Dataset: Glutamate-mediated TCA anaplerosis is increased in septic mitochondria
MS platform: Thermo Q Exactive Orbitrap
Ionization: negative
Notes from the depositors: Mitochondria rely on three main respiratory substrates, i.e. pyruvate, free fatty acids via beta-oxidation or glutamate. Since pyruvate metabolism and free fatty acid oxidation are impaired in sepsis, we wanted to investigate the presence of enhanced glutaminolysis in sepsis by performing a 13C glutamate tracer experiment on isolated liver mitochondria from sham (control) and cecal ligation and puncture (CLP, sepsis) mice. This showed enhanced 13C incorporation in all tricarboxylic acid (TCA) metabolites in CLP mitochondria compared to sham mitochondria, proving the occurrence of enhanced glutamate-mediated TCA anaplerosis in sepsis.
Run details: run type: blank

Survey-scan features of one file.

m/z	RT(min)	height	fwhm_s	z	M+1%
407.329	31.23	1.9e5	11	-	-
465.408	31.23	1.6e5	12	-	-
367.233	31.24	5.6e5	14	1	24
393.296	31.24	3.0e5	3	-	-
407.311	31.25	1.5e5	5	-	-
615.508	31.26	5.4e5	20	1	42
443.351	31.26	1.7e5	9	-	-
589.493	31.26	1.7e5	23	-	-
590.486	31.26	1.6e5	13	-	-
422.340	31.26	1.5e5	5	-	-
482.362	31.26	1.5e5	5	-	-
417.212	31.27	5.0e5	16	1	31
346.287	31.27	4.6e5	3	-	-
301.167	31.27	2.9e5	7	-	-
552.513	31.28	5.9e5	21	1	37
600.534	31.28	3.0e5	19	-	-
393.296	31.28	2.7e5	2	-	-
612.534	31.29	1.1e6	20	1	36
588.489	31.29	5.1e5	20	-	-
316.148	31.29	2.9e5	11	-	-
469.286	31.29	1.9e5	5	-	-
471.333	31.29	1.7e5	14	-	-
393.296	31.31	3.3e5	6	-	-
295.229	31.32	7.4e5	6	1	15
485.398	31.32	2.6e5	33	-	-
415.356	31.33	1.8e6	8	1	26
542.455	31.33	4.7e5	24	-	-
346.251	31.33	2.2e5	6	-	-
407.312	31.33	1.6e5	7	-	-
225.198	31.34	2.5e5	10	-	-
492.419	31.34	1.5e5	17	-	-
181.010	31.35	1.5e5	72	-	-
297.244	31.36	2.9e6	16	1	19
412.338	31.36	7.9e5	19	1	31
527.481	31.36	3.5e5	17	-	-
470.406	31.36	1.8e5	13	-	-
489.393	31.37	3.6e5	53	1	36
374.282	31.37	2.6e5	15	-	-
554.501	31.37	2.2e5	17	-	-
558.487	31.37	2.0e5	15	-	-
346.287	31.38	5.6e5	7	-	-
543.459	31.38	1.5e5	24	-	-
301.161	31.39	1.3e6	7	1	21
393.295	31.39	3.0e5	12	-	-
432.371	31.40	4.8e5	17	-	-
422.311	31.40	2.4e5	13	-	-
355.286	31.40	2.0e5	19	-	-
417.335	31.41	1.2e6	13	1	24
341.271	31.41	7.0e5	6	1	22
299.271	31.42	3.6e5	15	-	-
482.435	31.42	2.7e5	24	-	-
407.311	31.42	1.7e5	14	-	-
440.351	31.43	2.6e5	7	-	-
321.212	31.44	7.0e5	6	1	16
553.497	31.44	5.2e5	18	-	-
529.403	31.44	3.7e5	12	-	-
283.240	31.44	1.5e5	9	-	-
748.526	31.45	1.9e5	21	-	-
456.350	31.45	1.7e5	16	-	-
411.361	31.46	3.5e6	15	1	26
452.387	31.46	2.2e6	12	1	27
471.382	31.46	2.0e6	15	1	30
295.208	31.46	3.1e5	20	-	-
248.203	31.46	2.7e5	6	-	-
449.335	31.46	2.3e5	15	-	-
448.340	31.46	1.8e5	16	-	-
531.476	31.47	8.7e5	16	1	34
469.382	31.47	3.5e5	12	-	-
705.553	31.47	1.6e5	36	-	-
129.092	31.48	1.6e5	37	-	-
392.366	31.49	2.6e6	12	1	27
332.272	31.49	8.2e5	75	-	-
447.338	31.49	7.6e5	13	-	-
346.287	31.49	6.0e5	10	-	-
335.271	31.49	3.4e5	14	1	27
393.296	31.49	3.1e5	14	-	-
513.348	31.49	2.6e5	14	1	34
311.260	31.49	2.6e5	8	-	-
428.343	31.49	2.3e5	12	-	-
474.357	31.49	2.3e5	15	-	-
457.366	31.49	1.8e5	17	-	-
606.466	31.49	1.7e5	13	-	-
505.358	31.49	1.6e5	10	-	-
537.393	31.49	5.2e5	15	1	38
353.217	31.49	4.4e5	9	1	21
297.281	31.49	4.0e5	28	-	-
499.413	31.49	3.1e5	44	-	-
487.413	31.50	2.9e5	9	-	-
579.477	31.50	1.6e5	14	-	-
446.293	31.51	4.1e5	6	1	29
567.524	31.53	2.5e5	11	-	-
557.456	31.53	1.6e5	20	-	-
425.376	31.54	1.2e6	8	1	24
400.287	31.54	4.0e5	8	1	33
285.244	31.54	3.5e5	10	-	-
279.245	31.54	3.4e5	19	-	-
365.282	31.54	1.7e5	14	-	-
553.388	31.54	1.6e5	13	-	-
510.466	31.55	2.2e5	12	-	-
627.553	31.55	1.9e5	12	-	-
541.460	31.56	2.8e5	26	-	-
369.170	31.56	2.2e5	13	-	-
353.318	31.56	1.7e5	14	-	-
349.287	31.56	1.7e5	8	-	-
570.487	31.57	1.6e5	20	-	-
468.455	31.58	7.5e5	12	1	26
626.549	31.58	4.8e5	14	-	-
485.434	31.58	3.5e5	10	1	26
496.450	31.58	3.3e5	13	-	-
496.414	31.58	3.1e5	8	1	32
114.093	31.58	1.7e5	33	-	-
484.414	31.59	6.0e5	13	-	-
251.202	31.59	4.1e5	8	-	-
511.450	31.59	1.9e5	15	-	-
556.472	31.59	1.8e5	21	-	-
530.483	31.59	1.7e5	15	-	-
508.351	31.59	1.7e5	38	-	-
353.282	31.59	1.6e5	7	-	-
394.265	31.59	1.6e5	76	-	-
123.012	31.61	2.7e5	8	-	-
574.473	31.61	1.8e5	27	-	-
605.465	31.61	1.5e5	41	-	-
485.417	31.62	1.8e5	14	-	-
615.541	31.62	1.6e5	15	-	-
407.312	31.62	1.6e5	11	-	-
381.350	31.62	1.5e5	25	-	-
424.392	31.63	4.3e5	12	1	26
682.594	31.63	1.6e5	22	-	-
371.318	31.64	9.7e5	6	1	21
601.525	31.64	3.3e5	11	1	45
499.450	31.64	2.6e5	16	-	-
381.248	31.64	2.6e5	14	-	-
622.554	31.64	2.5e5	14	-	-
684.565	31.64	2.5e5	21	-	-
173.938	31.64	1.8e5	18	-	-
657.546	31.64	1.5e5	22	-	-
351.253	31.65	2.6e5	13	-	-
313.276	31.65	1.9e5	9	-	-
303.225	31.65	1.9e5	27	-	-
769.501	31.66	4.3e5	29	1	48
362.307	31.66	4.1e5	12	1	27
521.398	31.66	3.2e5	10	1	38
515.445	31.67	4.2e5	14	-	-
793.501	31.67	1.8e5	56	-	-
472.309	31.67	1.6e5	5	-	-
584.503	31.67	1.6e5	36	-	-
212.166	31.68	6.2e5	8	-	-
266.213	31.68	4.4e5	8	-	-
313.239	31.68	3.4e5	6	-	-
759.664	31.69	7.1e5	7	1	52
773.679	31.69	4.5e5	8	1	59
509.396	31.69	4.3e5	5	1	28
407.312	31.69	1.7e5	4	-	-
598.518	31.70	5.8e5	46	-	-
461.377	31.70	2.1e5	11	-	-
352.287	31.70	1.8e5	6	-	-
385.237	31.71	9.9e5	31	1	24
635.509	31.72	1.5e6	28	-	-
299.260	31.72	3.4e5	7	-	-
393.296	31.72	2.7e5	5	-	-
225.198	31.72	1.9e5	9	-	-
636.512	31.75	6.0e5	22	1	23
417.335	31.75	4.5e5	9	1	23
415.319	31.75	3.4e5	39	-	-
283.276	31.76	8.4e5	6	1	20
470.406	31.76	7.8e5	14	-	-
564.476	31.76	3.9e5	24	-	-
391.276	31.76	2.4e5	89	-	-
649.524	31.77	6.2e5	23	1	44
819.516	31.77	4.2e5	57	-	-
554.456	31.77	3.6e5	6	1	33
749.593	31.77	3.5e5	17	1	47
681.591	31.77	3.0e5	24	-	-
773.533	31.77	2.8e5	80	-	-
393.296	31.77	2.5e5	3	-	-
494.434	31.77	2.5e5	7	-	-
599.521	31.77	2.2e5	45	-	-
441.205	31.78	3.5e5	6	1	35
573.465	31.78	2.6e5	13	-	-
303.243	31.78	1.9e5	10	-	-
469.403	31.79	2.6e6	14	-	-
409.381	31.79	3.4e5	15	-	-
624.497	31.81	1.9e5	20	-	-
239.202	31.82	8.9e5	9	1	19
498.429	31.82	3.4e5	13	-	-
480.455	31.82	1.5e5	12	-	-
424.381	31.83	7.6e5	11	-	-
267.245	31.83	5.7e5	10	-	-
568.544	31.83	3.4e5	9	1	41
558.451	31.84	5.4e5	16	-	-
745.649	31.84	2.9e5	7	1	49
495.380	31.84	1.8e5	7	-	-
253.366	31.85	2.4e6	2	-	-
255.375	31.85	2.3e6	2	-	-
240.234	31.85	1.4e6	6	1	18
530.464	31.85	4.0e5	17	-	-
393.296	31.85	3.2e5	9	-	-
338.271	31.85	2.1e5	7	-	-
425.384	31.86	2.0e5	10	-	-
313.079	31.86	1.9e5	29	-	-
309.187	31.87	4.3e5	9	1	28
580.471	31.87	3.5e5	32	-	-
559.454	31.87	2.0e5	13	-	-
111.082	31.87	1.5e5	8	-	-
601.493	31.87	1.5e5	41	-	-
578.492	31.88	3.1e6	18	1	39
529.460	31.88	1.3e6	17	-	-
581.466	31.88	3.7e5	9	-	-
554.447	31.88	3.4e5	12	1	37
505.415	31.88	3.0e5	13	-	-
213.075	31.88	1.8e5	8	-	-
822.707	31.88	1.7e5	17	1	57
469.421	31.88	1.7e5	6	-	-
224.029	31.88	1.6e5	7	-	-
527.408	31.88	1.5e5	21	-	-
336.375	31.89	1.5e6	5	1	18
223.029	31.89	9.8e5	7	-	-
239.060	31.89	7.0e5	7	-	-
165.041	31.89	6.8e5	25	-	-
586.647	31.89	6.7e5	6	1	36
568.508	31.89	4.7e5	14	1	37
464.424	31.89	1.8e5	11	-	-
773.846	31.89	1.6e5	3	-	-
534.406	31.89	1.5e5	15	-	-
371.329	31.90	4.3e5	7	1	38
335.369	31.90	4.0e5	5	-	-
415.355	31.90	3.9e5	7	1	26
600.663	31.90	3.0e5	6	1	50
469.456	31.90	1.8e5	7	-	-
418.379	31.90	1.7e5	7	-	-
314.393	31.90	1.7e5	6	-	-
509.751	31.90	1.6e5	3	-	-
585.641	31.90	1.6e5	5	-	-
252.359	31.91	2.1e6	6	-	-
149.010	31.91	3.0e5	26	-	-
168.176	31.91	1.6e5	16	-	-
251.353	31.92	2.8e5	5	-	-
423.360	31.92	2.4e5	18	-	-
788.544	31.94	3.9e5	109	-	-
343.297	31.95	1.6e5	7	-	-
915.794	31.96	1.0e6	15	1	71
472.449	31.96	1.9e5	14	-	-
407.312	31.96	1.6e5	20	-	-
801.710	31.97	2.0e6	15	1	53
815.725	31.97	1.7e6	16	1	53
782.496	31.97	1.3e6	50	1	48
283.276	31.97	8.4e5	7	1	20
125.097	31.97	8.3e5	17	-	-
939.876	31.97	5.3e5	12	1	68
951.859	31.97	2.0e5	13	-	-
873.748	31.98	3.7e5	13	1	60
393.296	31.98	2.8e5	10	-	-
532.402	31.98	1.6e5	28	-	-
552.476	31.99	1.1e6	13	1	37
961.857	31.99	1.8e5	10	1	71
789.547	32.00	2.0e5	92	-	-
241.218	32.01	1.2e6	13	1	18
551.442	32.01	6.2e5	15	-	-
759.500	32.01	3.3e5	43	-	-
817.733	32.01	2.8e5	14	-	-
484.422	32.01	2.5e5	15	-	-
950.856	32.02	2.9e5	14	-	-
229.209	32.02	2.3e5	3	-	-
300.255	32.02	1.8e5	34	-	-
327.255	32.02	1.6e5	13	-	-
213.075	32.02	1.5e5	29	-	-
483.418	32.03	8.4e5	14	-	-
307.265	32.03	3.9e5	16	1	22
469.457	32.03	3.1e5	14	-	-
512.482	32.03	1.9e5	20	-	-
552.446	32.03	1.8e5	16	-	-
469.422	32.03	1.8e5	5	-	-
504.432	32.04	1.0e6	12	1	30
309.206	32.04	9.5e5	8	1	16
559.479	32.04	3.1e5	8	1	50
355.286	32.04	2.7e5	9	-	-
606.465	32.04	1.9e5	13	-	-
532.391	32.04	1.8e5	13	-	-
573.494	32.04	1.7e5	6	-	-
459.374	32.04	1.5e5	9	-	-
765.526	32.05	2.4e5	174	1	45
566.492	32.06	2.4e5	16	-	-
696.663	32.06	2.1e5	6	1	48
884.742	32.07	4.1e5	6	1	57
556.435	32.07	3.3e5	14	1	27
579.476	32.08	2.6e6	12	1	37
758.497	32.08	6.8e5	53	-	-
527.445	32.08	5.9e5	14	1	33
411.361	32.08	3.5e5	11	1	32
393.296	32.08	2.8e5	6	-	-
440.340	32.08	2.2e5	9	-	-
413.295	32.08	1.8e5	8	-	-
520.458	32.08	1.6e5	9	-	-
408.397	32.09	1.6e6	12	1	28
582.450	32.09	3.6e5	13	1	37
555.432	32.09	3.0e5	12	-	-
514.461	32.09	2.1e5	13	-	-
450.280	32.09	2.0e5	9	-	-
388.298	32.10	3.2e6	7	1	22
448.320	32.10	9.2e5	7	1	24
468.455	32.10	8.0e5	12	-	-
506.471	32.10	1.9e5	13	-	-
424.275	32.10	1.6e5	7	-	-
469.403	32.11	5.7e5	7	1	30
808.511	32.11	5.5e5	99	-	-
405.313	32.11	4.1e5	14	-	-
198.187	32.11	1.5e5	5	-	-
519.455	32.12	4.3e5	12	-	-
496.414	32.12	3.3e5	15	1	36
415.356	32.13	1.0e6	12	1	27
339.303	32.13	6.8e5	12	1	21
393.295	32.13	3.1e5	8	-	-
575.240	32.15	2.7e5	144	-	-
305.250	32.15	1.8e5	35	-	-
746.512	32.16	2.0e5	133	-	-
480.419	32.17	2.9e6	18	1	31
540.440	32.17	1.1e6	19	1	37
301.218	32.17	6.8e5	8	1	22
534.466	32.17	2.9e5	44	-	-
407.312	32.17	2.0e5	11	-	-
461.377	32.17	1.5e5	13	-	-
526.461	32.18	3.2e6	12	1	31
516.396	32.18	9.9e5	16	1	32
471.419	32.18	9.7e5	34	1	38
626.549	32.18	4.7e5	13	1	33
459.397	32.18	4.0e5	13	1	39
527.480	32.18	3.0e5	12	-	-
543.414	32.18	3.0e5	16	-	-
502.416	32.18	2.8e5	9	-	-
295.265	32.19	3.9e5	13	-	-
356.301	32.19	3.7e5	14	-	-
510.502	32.19	3.1e5	12	1	32
817.501	32.19	2.3e5	51	-	-
497.434	32.19	2.2e5	16	-	-
559.454	32.19	1.5e5	11	-	-
346.287	32.20	7.5e5	18	-	-
784.513	32.20	3.1e5	59	-	-
307.313	32.20	1.7e5	15	-	-
381.206	32.21	3.2e5	5	-	-
427.356	32.21	2.7e5	14	-	-
486.393	32.22	8.7e5	10	1	31
473.398	32.22	1.8e5	13	-	-
457.403	32.23	1.7e6	9	1	29
631.478	32.23	4.1e5	7	1	52
509.471	32.23	3.8e5	12	1	37
809.515	32.23	3.8e5	77	-	-
397.381	32.23	1.7e5	5	-	-
407.312	32.23	1.5e5	5	-	-
355.298	32.24	1.8e6	14	-	-
393.295	32.24	2.8e5	14	-	-
325.276	32.24	2.0e5	10	-	-
645.493	32.24	1.9e5	6	1	47
433.358	32.24	1.9e5	8	-	-
277.218	32.25	1.5e6	7	1	22
327.303	32.25	2.5e5	13	-	-
524.445	32.25	1.8e5	13	-	-
485.434	32.26	1.5e5	11	-	-
473.284	32.27	2.7e6	6	1	27
393.296	32.27	2.6e5	10	-	-
325.312	32.27	2.2e5	32	-	-
173.938	32.27	1.9e5	82	-	-
574.473	32.27	1.8e5	16	-	-
865.576	32.28	1.7e5	159	-	-
297.244	32.28	5.9e5	8	1	19
515.408	32.28	1.5e5	18	-	-
352.287	32.29	2.1e5	9	-	-
581.492	32.29	1.9e5	13	-	-
908.810	32.29	1.5e5	7	1	63
453.371	32.30	2.0e5	14	-	-
831.702	32.30	2.0e5	8	1	69
254.250	32.31	3.7e6	8	1	19
125.097	32.31	7.1e5	10	-	-
759.664	32.31	7.0e5	7	1	55
773.680	32.31	6.0e5	8	1	58
873.748	32.31	4.8e5	8	1	58
412.345	32.31	3.9e5	13	-	-
509.396	32.31	3.6e5	8	1	26
497.377	32.31	2.4e5	12	-	-
785.516	32.33	1.5e5	59	-	-
556.471	32.34	1.9e5	23	-	-
407.312	32.34	1.7e5	13	-	-
386.235	32.36	1.9e5	8	-	-
383.176	32.37	8.2e5	9	1	11
742.539	32.37	1.6e5	136	-	-
494.471	32.38	3.3e5	12	1	42
323.154	32.39	5.1e5	9	-	-
399.361	32.39	3.2e5	12	1	27
500.409	32.39	2.3e5	13	-	-
585.542	32.39	1.9e5	22	-	-
429.371	32.40	5.8e5	25	1	30
568.508	32.40	5.4e5	12	1	33
530.464	32.40	2.8e5	17	-	-
571.482	32.40	1.5e5	10	-	-
508.487	32.41	3.2e5	13	-	-
499.450	32.41	2.6e5	14	-	-
826.594	32.41	1.5e5	144	-	-
554.492	32.42	4.8e5	12	1	43
299.271	32.42	2.7e5	11	-	-
425.376	32.42	2.1e5	31	-	-
554.529	32.42	1.8e5	20	-	-
